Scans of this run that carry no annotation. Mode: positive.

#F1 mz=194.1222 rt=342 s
76.9294 6
81.0319 7
83.9422 7
95.0429 6
98.0595 8
106.0616 5
106.0788 11
107.0480 57
108.0470 5
110.0721 7
116.9366 8
126.0525 7
135.0455 100
136.0471 19
140.9448 7
143.0009 7
153.0273 7
162.0161 8
192.1688 4

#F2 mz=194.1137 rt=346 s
77.0155 7
91.0543 5
99.9883 5
101.9410 7
107.0487 30
108.0509 5
135.0456 100
136.0478 10
136.9205 5
137.9589 5
191.0448 10

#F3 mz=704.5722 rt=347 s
83.0611 4
90.9762 6
135.0038 5
158.9637 5
162.9998 5
184.0738 100
185.0776 8
186.0778 7
226.9495 11
262.9163 4
296.8806 5
298.8903 6
322.9750 5
366.8755 5
432.9444 5
441.1237 6
466.7991 5
500.8475 4
576.9540 4
600.7847 4
623.9374 4
644.0281 10

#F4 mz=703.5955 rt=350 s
82.9445 5
86.0965 14
98.9511 4
104.1050 4
125.0000 3
135.0014 3
160.9035 3
184.0751 100
184.1937 3
184.8084 5
185.0760 13
226.9555 8
261.1034 5
297.0918 3
321.0943 3
362.7841 4
372.0133 3
411.1466 3
432.8916 3
639.1819 4
660.9059 3
682.8115 4

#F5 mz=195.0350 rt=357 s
84.9340 9
106.9798 7
107.0483 38
108.0587 11
113.9384 4
119.0541 9
135.0443 100
136.0462 13
141.0559 6
156.9646 10
161.0096 4
168.9805 7
171.0403 6
172.9876 5

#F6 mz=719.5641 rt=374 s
86.0953 8
97.1013 7
111.1107 12
124.0170 10
124.9993 10
128.9529 8
149.1357 8
184.0722 100
200.9560 16
236.9223 15
242.9391 8
278.7449 7
310.9278 7
314.8553 10
334.0457 7
437.1932 8
477.8122 9
549.2592 7
618.9327 10
656.0046 8
666.4802 11
717.4385 11

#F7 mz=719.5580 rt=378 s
125.0003 5
126.0516 5
158.9732 7
174.9541 7
183.9435 5
184.0748 100
185.0266 6
200.9523 14
239.0142 5
249.1160 5
264.2671 8
282.2769 8
310.9331 16
315.1901 6
318.2091 6
342.8876 6
378.9161 6
416.8045 6
542.4976 11
546.9548 5
572.7164 5
578.5153 6

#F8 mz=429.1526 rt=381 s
80.9476 7
86.0957 9
90.9782 26
130.9732 13
149.1358 13
158.9642 7
159.9734 9
184.0713 7
226.9484 20
264.2723 20
278.1871 10
290.1808 8
299.2779 7
311.2600 11
311.2979 100
312.3011 14
360.9797 6
371.1592 6
411.2438 10
427.2317 6

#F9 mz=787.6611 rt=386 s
99.1160 6
174.9487 5
184.0733 100
185.0754 16
201.9551 7
242.9447 4
258.9093 5
311.9324 4
312.9833 5
316.9250 5
376.9367 4
378.9159 14
438.2020 5
517.9000 4
542.4915 13
543.4819 5
666.4747 7
666.5140 6
667.4760 10
689.6390 5
701.8734 6
784.5818 7

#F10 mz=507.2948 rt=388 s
107.9668 9
127.0372 6
128.9531 4
138.0556 8
138.1009 10
164.1003 6
184.8922 9
215.0877 11
218.9217 9
246.0850 8
303.1667 6
335.2350 10
341.3000 5
344.8085 6
346.7851 5
347.2188 8
351.2849 4
377.2497 6
445.1777 6
463.2908 8
498.3262 10
507.2981 100

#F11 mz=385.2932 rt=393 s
107.9651 2
121.0312 3
149.0370 3
167.0554 7
177.1680 4
207.0328 11
207.1374 3
223.0664 13
225.0436 36
225.8823 3
265.0204 3
266.7498 3
269.2455 3
281.0502 8
296.3259 2
299.0606 24
319.1819 3
382.3339 2
382.4500 4
382.7181 2
383.2695 8
385.2915 100

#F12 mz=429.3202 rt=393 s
90.9759 22
135.0804 4
137.0255 4
158.9658 11
179.1416 2
221.9555 3
226.9489 9
227.8743 3
250.8887 3
262.8661 3
288.0283 2
311.2911 5
321.2071 4
361.2001 5
371.2727 4
373.1683 3
427.3085 2
427.4521 2
429.3181 100

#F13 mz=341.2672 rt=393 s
86.0955 6
87.0404 5
95.0847 7
96.0809 10
136.0943 15
144.1418 9
148.0474 10
168.1806 11
171.1990 8
184.0692 8
214.2212 12
219.2045 8
223.1078 12
223.2103 8
232.9018 6
239.1305 7
264.2679 10
307.2431 7
339.2622 12
341.2668 100

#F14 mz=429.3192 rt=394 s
81.0329 3
88.9979 2
90.9766 22
102.1263 2
153.0014 1
158.9684 14
171.0575 3
226.9516 4
232.9769 2
279.1126 2
311.2970 2
324.3349 2
326.0456 2
339.3294 2
409.2483 3
427.3100 3
429.3182 100

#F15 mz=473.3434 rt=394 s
127.0752 5
128.9575 5
184.8891 3
193.0525 6
200.9522 19
204.9837 5
240.2324 4
270.9556 3
288.0755 4
323.1725 5
376.1782 5
386.2442 3
471.3308 3
473.3467 100

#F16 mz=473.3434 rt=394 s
90.9770 8
184.8900 3
196.9118 3
200.9499 3
201.0926 3
212.9312 3
239.9721 4
291.8844 3
305.1625 4
352.0613 3
359.0202 2
361.3231 3
416.3115 3
473.3482 100

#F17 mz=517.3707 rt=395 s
105.0694 8
184.0810 16
184.8891 9
200.9501 8
234.1607 7
253.8733 6
320.8674 12
326.1588 11
345.2137 9
346.2423 10
382.8193 14
421.2821 7
453.2906 17
457.1995 5
463.1935 8
474.5034 8
517.3699 100

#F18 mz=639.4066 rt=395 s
90.9751 9
97.0279 10
106.9669 7
120.0818 11
158.9662 22
184.0701 8
200.9514 16
216.9250 11
226.9514 19
253.2765 9
264.9314 11
265.2760 8
351.1333 8
362.9240 6
437.2239 6
467.1048 8
503.2326 6
553.3005 8
554.2897 7
575.3649 7
634.4088 14
639.4066 100

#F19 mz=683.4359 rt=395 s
158.9650 18
197.0773 12
242.9438 13
265.0705 8
269.1847 9
294.8594 12
325.1476 8
341.2704 6
346.8018 12
355.2836 8
362.9201 9
451.3417 6
469.8386 6
474.1711 11
477.1927 8
500.8068 9
502.1198 8
565.3224 9
667.6602 9
681.2618 6
681.3361 6
683.4355 100

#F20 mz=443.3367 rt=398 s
83.0586 7
109.0984 8
123.0428 7
135.1147 8
144.9843 8
184.8851 6
185.8931 6
225.0406 6
239.0306 5
242.7829 11
250.0106 6
259.1118 9
284.8432 13
304.9944 12
343.1599 5
344.9867 7
378.2580 7
437.6833 5
440.2119 6
441.3216 12
441.4580 11
443.3336 100

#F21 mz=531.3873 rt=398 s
128.9527 11
158.9648 16
159.0115 7
162.9052 5
164.9275 9
190.9242 11
217.0976 5
237.2253 5
262.8647 6
262.9233 7
277.1417 5
283.2607 7
284.8445 5
303.0667 5
346.7847 5
364.3045 5
391.2917 7
394.2090 8
415.7694 4
485.1696 7
529.3828 8
531.3856 100

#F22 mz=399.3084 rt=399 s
85.0668 9
123.0401 7
130.0882 10
148.1123 7
151.0586 7
171.1129 6
184.8859 8
196.9394 5
213.0561 8
264.2518 13
273.0710 8
284.8205 8
297.2265 7
306.8531 8
357.1122 8
374.1356 7
396.4604 6
397.2022 6
399.3091 100

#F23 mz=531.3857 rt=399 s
158.9636 3
188.9579 2
191.0328 2
200.9557 3
214.1139 3
248.0554 2
257.2673 3
273.2741 3
276.9307 2
282.8637 3
297.2299 2
335.0474 2
341.0953 2
344.8584 3
345.2283 2
394.1924 2
451.8238 2
465.9739 2
526.5677 1
531.3845 100

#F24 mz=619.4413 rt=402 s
252.8734 5
264.2718 12
269.9389 7
290.9283 9
292.9235 6
309.9572 5
329.9568 7
331.9584 5
351.9611 7
354.9427 7
393.9717 21
395.9662 11
413.9748 9
415.9697 20
455.9899 15
457.9889 6
475.9923 20
477.9898 28
540.0062 100
541.0074 9
558.0195 33
619.4384 55

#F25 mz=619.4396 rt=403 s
186.9663 14
264.2683 12
287.9466 16
290.0048 10
311.9428 13
331.9517 19
333.9474 10
354.9443 7
393.9730 29
413.9775 15
415.9731 15
416.9706 8
435.9835 7
455.9839 16
458.0035 7
475.9942 22
477.9904 43
495.9983 9
540.0070 100
541.0128 16
558.0151 41
619.4377 42

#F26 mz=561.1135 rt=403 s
90.9741 19
133.0637 20
135.1030 22
184.8900 20
200.9460 22
226.8755 21
231.0625 25
274.2802 19
281.2992 19
319.2311 20
395.1649 20
431.2975 40
484.8839 18
491.2593 20
503.1988 19
517.3236 18
553.2128 20
558.3322 31
559.1240 33
559.3959 53
559.5109 29
561.1151 100

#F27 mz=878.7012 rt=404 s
158.9695 12
184.9435 8
200.9527 34
223.9039 8
265.2576 10
303.9998 10
310.9456 13
328.3210 9
336.9309 16
337.9514 11
400.0853 9
469.2035 9
556.7932 8
568.1562 12
590.4722 10
625.1055 9
713.6909 22
747.6670 10
750.5532 8
766.5944 9
841.0012 9
878.7043 100

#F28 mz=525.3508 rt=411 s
83.0590 9
90.9772 22
95.0839 9
184.8930 13
242.8489 11
250.0591 12
252.8790 52
253.8695 11
269.3000 9
287.2188 10
303.0149 12
307.1473 8
308.1454 14
322.9918 11
373.2222 11
388.9430 8
389.1557 9
443.2405 9
468.9514 10
523.1611 9
523.3442 8
525.3491 100

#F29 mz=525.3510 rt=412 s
158.9629 19
182.8955 8
184.8944 20
202.0467 11
235.1421 9
252.8803 41
270.2433 12
283.2411 9
304.1618 8
320.8607 24
321.2407 8
321.8634 11
363.8319 10
389.8463 10
414.8551 13
425.2859 12
522.5428 8
522.6116 15
523.2477 13
523.3276 10
523.3613 9
525.3506 100

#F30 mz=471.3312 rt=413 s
132.9814 7
139.0692 5
150.0540 5
162.0152 6
200.9532 43
216.9286 8
226.8804 8
250.8835 7
267.8698 7
275.1622 7
286.7996 4
333.0202 4
369.2944 5
373.0926 4
380.0829 8
399.2674 7
405.1013 5
471.3297 100

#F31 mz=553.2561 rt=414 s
80.9504 7
119.0874 4
148.9768 4
158.9697 8
250.8825 4
268.2604 4
283.2619 4
344.1496 4
345.2330 4
358.1488 5
359.2163 4
418.0526 4
419.1816 10
452.1787 4
485.1155 4
494.3220 4
550.3721 4
550.6313 24
551.3091 6
551.3537 6
551.6315 12
553.2571 100

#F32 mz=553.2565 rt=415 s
80.9439 6
90.9722 9
128.9561 5
134.0705 6
137.0722 5
184.8807 4
312.3038 4
351.1610 5
353.1883 4
367.1274 4
419.1344 4
419.2037 5
432.4337 4
486.1128 4
518.4521 5
534.5609 10
550.5010 4
550.6385 36
551.3269 8
551.3778 5
551.6249 21
553.2558 100

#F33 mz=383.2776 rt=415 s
83.0593 4
85.1010 5
95.0451 4
123.0409 4
130.0428 5
133.1003 4
164.9323 6
165.1279 6
177.0846 6
249.0765 3
254.1503 3
283.2652 4
293.1348 3
380.3443 6
381.1149 5
381.2094 4
381.2777 3
383.2760 100

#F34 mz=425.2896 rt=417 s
82.9423 32
90.9760 51
137.0553 29
184.8887 100
185.8873 62
189.0156 47
190.0215 40
195.0998 30
227.1087 32
232.2116 42
257.1010 48
280.1970 33
292.3009 48
315.1383 50
357.1063 42
357.1445 60
378.2636 31
381.2623 40
385.2092 44

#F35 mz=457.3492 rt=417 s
145.0444 7
154.0542 9
158.9655 7
184.8890 25
185.8902 12
186.8787 6
202.8971 7
206.9263 7
227.1063 7
231.0898 7
235.1073 8
252.8766 11
256.0014 13
259.0608 7
286.9709 7
311.1786 6
325.2074 8
349.1965 7
399.2579 8
413.3163 9
455.3265 12
457.3472 100

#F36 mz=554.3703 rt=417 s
80.9489 14
90.9760 10
158.9611 10
202.9027 6
216.9167 6
226.9467 10
237.1152 7
284.8407 7
302.8365 6
309.8069 7
313.1874 7
357.1536 8
420.7829 6
485.1121 9
485.3161 9
504.1039 8
550.6326 7
551.3283 8
551.3795 8
551.6401 30
552.6371 7
554.3726 100

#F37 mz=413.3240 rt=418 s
80.9502 4
97.1021 3
119.0837 10
123.1165 3
140.0665 5
154.9656 6
175.0345 11
182.8937 4
192.0204 6
217.1115 4
264.2670 5
304.2991 4
341.2019 4
357.1467 8
365.6942 7
371.1624 7
372.1712 4
399.1481 6
402.7310 5
411.0894 3
413.3264 100

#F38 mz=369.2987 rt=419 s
123.0403 7
159.0542 9
162.9110 11
173.0223 8
184.8916 7
185.8908 7
191.0327 8
195.0993 7
212.2375 7
225.1107 9
230.2437 7
252.8781 5
285.0061 7
293.1357 8
303.1342 5
303.1943 4
367.2324 8
369.2965 100

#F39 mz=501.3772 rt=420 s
90.9757 44
91.9798 3
128.9552 4
132.9883 3
158.9647 63
159.9645 3
179.0704 4
184.8897 21
185.8904 10
226.9494 30
227.9630 4
228.0401 3
228.9532 4
252.8759 19
259.1186 3
270.9038 3
320.8596 5
335.2523 4
387.2058 4
499.2919 3
499.3572 11
501.3757 100

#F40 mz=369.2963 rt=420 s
97.1016 8
184.8889 26
185.2309 5
210.0150 7
242.0828 7
280.1920 8
291.1223 9
301.2052 6
309.0969 5
325.3217 5
331.1156 8
342.0718 9
369.2952 100

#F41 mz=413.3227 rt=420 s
90.9760 9
104.9927 4
107.9679 5
119.0820 3
147.0774 5
158.9616 4
283.2671 3
319.3088 4
330.0481 4
357.1479 4
367.3228 4
371.1715 3
413.3237 100

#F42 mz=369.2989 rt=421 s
95.0840 6
130.9693 5
174.1005 4
180.9177 7
183.1286 9
184.8881 27
222.9841 4
226.1447 5
255.1337 5
268.9800 3
283.0400 6
302.2147 4
309.1771 4
319.0149 5
367.2148 3
367.2508 4
367.4065 5
369.2995 100

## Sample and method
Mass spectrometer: maXis
Method: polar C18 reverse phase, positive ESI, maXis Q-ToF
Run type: blank
Project: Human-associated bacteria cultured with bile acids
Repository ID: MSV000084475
